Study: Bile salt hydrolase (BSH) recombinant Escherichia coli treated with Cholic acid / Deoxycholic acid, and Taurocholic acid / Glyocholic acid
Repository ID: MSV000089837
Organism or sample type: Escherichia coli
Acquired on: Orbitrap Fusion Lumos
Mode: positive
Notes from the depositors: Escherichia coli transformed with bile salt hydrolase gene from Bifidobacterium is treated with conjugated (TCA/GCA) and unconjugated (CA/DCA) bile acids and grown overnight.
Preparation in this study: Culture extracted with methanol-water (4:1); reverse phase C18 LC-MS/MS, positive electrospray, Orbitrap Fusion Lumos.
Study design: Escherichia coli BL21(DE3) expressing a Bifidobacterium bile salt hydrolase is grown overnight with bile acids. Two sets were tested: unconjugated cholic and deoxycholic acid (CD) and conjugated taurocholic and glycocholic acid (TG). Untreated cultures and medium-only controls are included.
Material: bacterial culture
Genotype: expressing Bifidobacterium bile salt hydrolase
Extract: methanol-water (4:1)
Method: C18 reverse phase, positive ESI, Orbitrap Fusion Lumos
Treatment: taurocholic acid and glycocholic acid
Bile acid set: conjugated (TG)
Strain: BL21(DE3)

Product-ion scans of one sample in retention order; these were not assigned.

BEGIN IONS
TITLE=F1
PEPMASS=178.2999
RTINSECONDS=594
98.984 42
140.890 30
159.964 100
172.134 30
END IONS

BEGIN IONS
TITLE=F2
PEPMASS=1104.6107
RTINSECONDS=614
227.103 6
230.114 11
329.182 9
338.098 8
344.182 16
436.075 11
467.141 25
565.118 9
663.095 12
776.179 37
818.957 6
819.458 6
875.248 27
926.499 7
948.480 12
990.545 78
991.046 100
1104.609 44
END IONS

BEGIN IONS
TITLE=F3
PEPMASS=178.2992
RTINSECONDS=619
53.011 45
65.016 42
75.092 36
87.005 39
98.984 65
99.867 44
107.908 43
118.065 44
127.981 47
132.028 41
159.964 100
160.120 39
160.853 49
END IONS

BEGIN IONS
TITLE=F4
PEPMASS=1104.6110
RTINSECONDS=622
200.139 7
209.056 6
230.114 10
310.103 6
329.182 11
338.098 10
344.182 15
436.076 16
467.141 27
565.119 11
663.095 14
776.179 49
875.248 33
926.498 6
948.481 13
990.545 91
991.047 100
1104.609 45
END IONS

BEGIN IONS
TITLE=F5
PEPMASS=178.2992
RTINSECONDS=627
91.054 54
98.984 75
100.864 42
118.124 47
134.096 56
159.964 100
END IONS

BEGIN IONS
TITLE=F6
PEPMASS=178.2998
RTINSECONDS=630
51.975 35
56.062 36
57.008 47
76.896 41
91.054 48
98.110 38
98.984 76
101.061 37
134.097 55
159.964 100
162.206 37
168.894 37
END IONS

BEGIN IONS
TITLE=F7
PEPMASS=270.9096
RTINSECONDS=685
57.070 7
72.081 3
148.078 4
148.084 4
183.174 5
209.907 3
232.888 3
240.232 100
247.893 4
254.248 16
END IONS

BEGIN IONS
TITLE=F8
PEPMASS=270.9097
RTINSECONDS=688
57.070 7
72.081 5
95.086 4
183.174 4
218.913 11
230.248 11
232.888 5
240.232 100
241.893 4
247.893 4
254.248 11
265.915 4
END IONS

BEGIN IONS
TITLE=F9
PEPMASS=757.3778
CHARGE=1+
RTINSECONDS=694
148.060 3
148.065 5
148.071 6
148.076 8
148.082 11
148.087 7
148.093 6
148.098 4
199.108 11
227.103 20
229.118 3
267.134 14
344.182 100
414.202 8
588.303 3
END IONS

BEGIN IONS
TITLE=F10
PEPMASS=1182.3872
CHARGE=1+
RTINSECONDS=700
391.162 38
466.157 32
520.205 53
636.191 63
649.246 31
667.257 35
718.268 60
736.278 33
747.223 51
765.234 54
816.246 32
834.255 62
863.211 87
929.331 29
932.233 100
947.339 32
950.243 31
1045.316 95
END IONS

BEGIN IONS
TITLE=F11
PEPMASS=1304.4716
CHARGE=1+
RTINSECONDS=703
148.079 14
230.114 22
329.182 17
340.151 13
391.162 22
520.204 18
538.215 28
636.191 14
649.247 90
667.257 20
747.222 15
762.331 25
765.234 45
863.211 52
878.319 40
976.295 100
977.387 55
1075.363 74
END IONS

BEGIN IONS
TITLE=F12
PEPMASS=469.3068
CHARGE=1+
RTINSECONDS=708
133.061 12
148.063 6
148.069 9
148.074 12
148.080 18
148.085 15
148.091 12
148.096 9
227.143 7
293.226 7
295.242 8
319.242 23
335.237 6
337.253 49
366.279 12
394.274 100
427.829 37
469.306 40
END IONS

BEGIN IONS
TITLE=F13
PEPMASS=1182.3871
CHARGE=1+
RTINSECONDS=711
391.161 29
409.172 23
466.157 37
520.204 41
535.179 31
636.191 54
649.246 30
718.268 48
736.279 23
747.223 58
765.234 25
816.245 24
834.255 40
863.211 67
932.232 75
947.340 27
950.242 26
1045.317 100
END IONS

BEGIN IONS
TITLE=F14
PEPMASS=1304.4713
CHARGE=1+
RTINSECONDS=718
230.113 12
329.182 19
391.162 13
409.172 16
520.204 12
538.215 10
618.181 8
636.191 21
649.246 28
667.256 31
747.223 12
765.234 20
863.211 41
878.317 17
879.410 11
976.295 100
977.386 27
1075.362 61
END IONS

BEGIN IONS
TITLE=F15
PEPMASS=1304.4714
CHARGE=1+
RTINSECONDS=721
230.114 14
329.182 16
409.172 13
466.157 18
520.204 15
564.134 17
636.192 24
649.247 31
667.257 31
747.223 18
765.234 17
860.307 13
863.211 53
878.319 13
959.376 14
976.295 100
977.387 20
1075.364 67
END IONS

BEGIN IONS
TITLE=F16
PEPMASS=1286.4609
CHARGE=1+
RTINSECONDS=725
148.074 19
148.079 28
148.085 27
148.090 18
322.141 17
329.182 27
391.162 35
489.138 17
520.204 26
618.181 28
649.247 88
747.224 46
762.331 19
845.201 57
860.309 41
958.284 100
959.377 74
1057.353 61
END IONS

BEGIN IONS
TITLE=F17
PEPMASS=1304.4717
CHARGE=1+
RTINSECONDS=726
230.114 14
309.119 12
329.182 16
409.172 14
466.157 18
520.205 15
564.134 18
636.191 12
649.247 35
667.257 21
747.223 25
765.234 12
860.308 12
863.211 45
959.377 15
976.296 100
977.387 23
1075.363 81
END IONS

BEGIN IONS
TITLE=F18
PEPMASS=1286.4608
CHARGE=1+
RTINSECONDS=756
208.072 14
230.114 10
309.119 7
329.182 12
337.115 10
391.161 11
466.158 23
520.204 17
564.135 17
618.181 10
649.247 31
747.223 10
762.334 10
845.201 31
860.307 17
958.285 100
959.377 13
1057.353 71
END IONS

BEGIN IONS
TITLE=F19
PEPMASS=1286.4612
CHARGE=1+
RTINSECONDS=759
208.072 11
230.114 17
309.119 9
329.182 16
466.157 24
520.204 16
564.133 25
618.180 13
649.246 26
662.110 10
747.223 12
845.200 46
860.307 18
861.397 10
874.265 9
958.284 100
959.375 14
1057.352 63
END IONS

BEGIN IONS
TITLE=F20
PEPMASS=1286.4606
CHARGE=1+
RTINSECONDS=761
208.072 13
230.114 12
309.120 9
329.182 13
337.116 15
391.163 9
466.158 22
520.205 16
564.135 25
618.181 14
649.247 31
747.224 15
845.202 47
860.309 18
861.400 11
958.286 100
959.378 21
1057.354 67
END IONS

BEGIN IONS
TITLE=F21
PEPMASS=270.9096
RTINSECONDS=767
86.962 50
106.039 51
141.024 48
193.020 51
197.895 60
218.913 95
232.888 100
240.232 67
247.893 87
END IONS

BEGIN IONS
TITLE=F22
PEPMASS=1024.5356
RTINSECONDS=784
148.060 12
148.066 13
148.071 15
148.077 23
148.083 28
148.089 15
148.094 13
245.113 17
295.165 64
314.186 17
355.161 10
392.218 45
438.341 8
511.291 14
539.287 63
583.324 49
652.370 100
780.426 20
END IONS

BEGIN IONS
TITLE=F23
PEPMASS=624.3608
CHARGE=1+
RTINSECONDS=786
114.091 3
148.045 3
148.060 3
148.066 4
148.071 7
148.076 10
148.082 14
148.088 8
148.093 6
148.099 4
148.104 3
220.076 3
229.155 100
283.129 17
396.214 7
397.710 3
435.414 3
541.318 3
END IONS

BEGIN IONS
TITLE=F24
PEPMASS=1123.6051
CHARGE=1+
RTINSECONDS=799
148.063 7
148.067 11
148.073 8
148.078 17
148.083 15
148.089 9
148.094 7
295.165 43
314.187 13
344.182 22
392.218 30
454.230 13
472.240 13
511.292 21
539.287 59
583.324 50
652.371 100
780.428 17
END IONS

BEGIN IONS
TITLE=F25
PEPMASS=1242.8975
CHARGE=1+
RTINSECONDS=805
213.164 4
319.242 3
337.253 5
355.263 100
373.274 71
391.284 5
426.322 51
799.572 13
817.583 94
END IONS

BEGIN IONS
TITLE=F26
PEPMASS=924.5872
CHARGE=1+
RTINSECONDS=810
126.022 8
199.148 3
208.064 3
209.133 6
227.143 4
319.242 10
337.253 27
462.267 100
480.278 42
498.289 37
516.299 15
END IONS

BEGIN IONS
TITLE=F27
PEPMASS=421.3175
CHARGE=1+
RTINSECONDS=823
303.190 3
376.260 12
377.263 100
END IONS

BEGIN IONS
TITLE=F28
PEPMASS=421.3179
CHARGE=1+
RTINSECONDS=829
113.850 5
119.955 5
137.967 7
148.080 28
151.915 6
376.258 11
377.263 100
399.482 6
END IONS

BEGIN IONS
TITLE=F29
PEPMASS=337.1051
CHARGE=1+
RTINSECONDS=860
62.966 5
94.050 5
104.014 5
123.080 7
144.891 4
148.064 6
148.069 11
148.074 13
148.079 19
148.085 17
148.090 12
148.095 9
148.100 7
148.105 5
148.109 4
253.846 4
311.294 4
337.105 100
END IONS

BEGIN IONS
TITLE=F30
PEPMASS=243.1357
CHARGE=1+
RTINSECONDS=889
57.029 5
63.047 5
73.941 5
74.043 5
148.041 5
148.056 8
148.061 6
148.066 8
148.072 10
148.077 19
148.082 23
148.088 15
148.093 11
148.098 7
207.038 5
243.136 100
END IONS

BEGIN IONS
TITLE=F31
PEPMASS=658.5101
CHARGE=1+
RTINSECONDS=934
89.060 37
130.004 34
266.993 35
270.173 39
273.278 38
303.007 36
370.078 38
375.310 45
388.783 42
523.800 40
593.546 35
598.689 41
641.485 80
658.510 100
END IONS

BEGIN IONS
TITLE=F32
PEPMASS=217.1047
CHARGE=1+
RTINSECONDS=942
55.950 5
68.911 5
115.950 4
148.043 6
148.067 12
148.083 23
217.105 100
END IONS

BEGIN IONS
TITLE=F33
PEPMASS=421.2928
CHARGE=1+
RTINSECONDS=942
119.837 5
133.871 5
163.080 5
174.853 5
179.800 5
199.088 5
223.135 6
229.101 5
267.168 5
316.798 5
421.293 100
END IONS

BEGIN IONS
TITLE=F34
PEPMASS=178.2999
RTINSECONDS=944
53.934 14
101.076 12
102.950 12
134.096 100
135.026 13
147.166 13
148.061 18
148.066 29
148.071 33
148.076 45
148.082 60
148.088 39
148.093 39
148.098 17
148.103 16
148.123 12
149.120 50
162.184 12
END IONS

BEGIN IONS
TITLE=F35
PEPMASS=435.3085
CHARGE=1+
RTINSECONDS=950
101.039 6
106.924 8
115.130 5
159.075 5
239.051 6
249.895 6
279.278 5
300.829 6
325.306 7
378.118 6
435.309 100
END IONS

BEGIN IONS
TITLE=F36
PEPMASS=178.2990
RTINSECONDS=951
68.930 14
94.011 13
97.131 15
121.089 27
124.857 13
134.097 100
147.005 14
149.120 35
150.101 13
END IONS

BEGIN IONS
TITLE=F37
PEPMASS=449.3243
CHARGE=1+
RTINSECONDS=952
87.926 6
106.060 5
148.078 23
175.093 6
198.098 5
317.268 5
324.387 6
377.845 5
449.324 100
END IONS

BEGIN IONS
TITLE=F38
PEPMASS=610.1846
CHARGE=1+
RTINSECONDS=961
91.057 32
110.120 14
167.055 24
174.949 13
239.095 36
243.759 15
285.010 29
287.007 16
299.062 38
301.059 16
355.070 66
356.071 54
357.068 100
420.994 14
454.437 14
478.888 14
496.577 14
528.711 14
END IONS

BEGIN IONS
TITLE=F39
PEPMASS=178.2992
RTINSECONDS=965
95.920 11
104.917 11
117.834 11
121.088 23
134.096 100
149.120 37
163.136 28
END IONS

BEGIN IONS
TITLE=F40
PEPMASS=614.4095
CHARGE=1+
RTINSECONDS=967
148.057 5
148.062 6
148.068 10
148.073 9
148.078 15
148.084 18
148.089 10
148.094 8
148.105 5
161.202 4
206.074 4
243.017 6
267.228 6
287.330 4
392.131 5
446.407 4
505.369 4
614.409 100
END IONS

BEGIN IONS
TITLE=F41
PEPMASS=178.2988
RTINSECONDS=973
75.911 12
121.089 35
134.096 100
137.013 14
148.000 12
148.058 15
148.063 18
148.068 23
148.073 34
148.078 53
148.084 44
148.089 30
148.094 31
148.099 20
148.118 12
148.123 13
149.120 63
163.136 18
END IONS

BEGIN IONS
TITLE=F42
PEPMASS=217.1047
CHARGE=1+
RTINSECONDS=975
68.076 5
70.067 5
121.917 6
135.914 5
140.940 5
144.045 6
148.067 13
148.072 14
148.077 23
148.083 26
148.088 19
148.093 14
148.099 9
148.114 7
148.119 6
217.105 100
END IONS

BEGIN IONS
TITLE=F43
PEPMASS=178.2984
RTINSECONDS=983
58.962 10
69.971 10
82.092 9
88.897 10
108.077 10
111.892 9
121.089 12
127.900 10
129.142 11
134.096 100
149.120 36
END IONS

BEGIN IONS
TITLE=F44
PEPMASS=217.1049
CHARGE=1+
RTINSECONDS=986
119.090 3
148.068 8
148.078 13
148.119 3
176.911 3
217.105 100
END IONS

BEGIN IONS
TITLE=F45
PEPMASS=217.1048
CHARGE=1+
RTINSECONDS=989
72.013 3
76.010 4
76.978 4
83.117 4
83.922 3
92.052 4
117.854 3
131.905 3
173.178 3
217.105 100
END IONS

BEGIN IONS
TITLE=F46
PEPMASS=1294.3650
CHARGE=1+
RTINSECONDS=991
212.225 27
285.010 44
299.062 30
319.827 28
351.172 28
355.070 100
359.029 54
362.194 29
371.101 63
373.169 27
389.999 29
416.760 29
429.089 56
429.362 28
430.090 39
582.205 32
636.820 31
747.966 31
END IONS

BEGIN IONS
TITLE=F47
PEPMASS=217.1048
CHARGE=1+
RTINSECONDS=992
58.039 4
71.076 3
101.075 4
105.051 4
178.154 4
185.990 4
217.105 100
END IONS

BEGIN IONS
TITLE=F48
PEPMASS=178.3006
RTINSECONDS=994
66.959 12
121.089 21
133.049 12
134.096 100
149.120 55
163.136 28
END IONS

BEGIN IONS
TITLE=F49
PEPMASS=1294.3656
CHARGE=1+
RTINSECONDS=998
129.008 23
131.007 22
285.010 30
288.759 29
299.062 100
328.819 35
355.070 79
359.029 84
368.943 31
371.102 44
429.089 56
566.910 35
583.223 31
613.894 29
662.023 36
833.334 34
END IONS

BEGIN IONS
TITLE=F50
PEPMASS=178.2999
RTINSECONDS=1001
50.946 12
68.994 11
77.939 9
82.023 10
121.089 27
125.146 11
134.096 100
149.120 54
163.136 19
END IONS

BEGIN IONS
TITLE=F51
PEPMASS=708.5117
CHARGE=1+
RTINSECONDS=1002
117.070 6
148.064 8
148.070 9
148.075 14
148.080 21
148.086 13
148.091 12
148.096 10
148.101 6
251.316 5
327.080 46
383.143 31
439.206 19
495.269 76
551.332 66
607.395 37
663.457 100
708.512 9
END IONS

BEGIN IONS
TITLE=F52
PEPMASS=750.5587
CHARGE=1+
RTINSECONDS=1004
88.112 100
100.031 4
101.104 4
137.025 5
146.831 6
152.826 5
171.935 5
188.184 6
210.096 6
212.101 7
230.088 6
240.084 7
330.917 7
343.203 6
471.758 7
534.394 6
549.044 8
590.972 7
END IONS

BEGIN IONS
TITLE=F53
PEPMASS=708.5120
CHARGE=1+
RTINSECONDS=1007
327.080 28
383.143 16
439.206 19
495.269 100
551.332 72
607.395 38
663.458 71
708.516 11
END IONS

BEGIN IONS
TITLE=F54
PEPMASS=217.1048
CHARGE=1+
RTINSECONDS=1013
66.937 3
74.027 4
74.104 4
125.132 4
132.173 4
148.079 18
149.015 4
217.105 100
END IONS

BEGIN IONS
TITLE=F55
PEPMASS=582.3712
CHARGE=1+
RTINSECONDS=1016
327.078 12
397.157 8
422.483 3
467.235 14
537.313 100
582.372 4
END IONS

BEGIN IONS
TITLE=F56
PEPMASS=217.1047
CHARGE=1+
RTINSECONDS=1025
69.078 4
148.053 4
148.079 18
217.105 100
END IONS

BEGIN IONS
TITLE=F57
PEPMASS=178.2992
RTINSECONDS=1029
72.099 13
97.970 12
121.089 20
129.920 13
134.096 100
149.120 32
END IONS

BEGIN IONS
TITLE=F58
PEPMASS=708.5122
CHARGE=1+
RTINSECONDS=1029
94.971 14
96.993 14
267.183 16
274.823 15
309.292 15
324.300 16
327.080 21
349.206 18
350.002 14
440.001 15
474.664 16
479.169 15
495.269 81
505.963 18
551.332 58
607.395 40
663.457 100
708.515 18
END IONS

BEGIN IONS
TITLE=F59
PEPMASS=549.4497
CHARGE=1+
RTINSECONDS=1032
77.947 4
80.870 4
82.073 4
148.038 4
148.058 5
148.063 4
148.068 7
148.073 10
148.078 14
148.083 14
148.088 10
148.093 7
148.099 5
312.902 4
362.449 4
372.426 4
541.651 4
549.449 100
END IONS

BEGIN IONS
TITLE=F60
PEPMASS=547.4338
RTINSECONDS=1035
75.110 3
90.992 3
130.017 4
148.062 4
148.067 6
148.072 10
148.078 16
148.083 14
148.088 11
148.094 9
148.099 6
218.221 4
304.711 4
465.398 3
547.434 100
END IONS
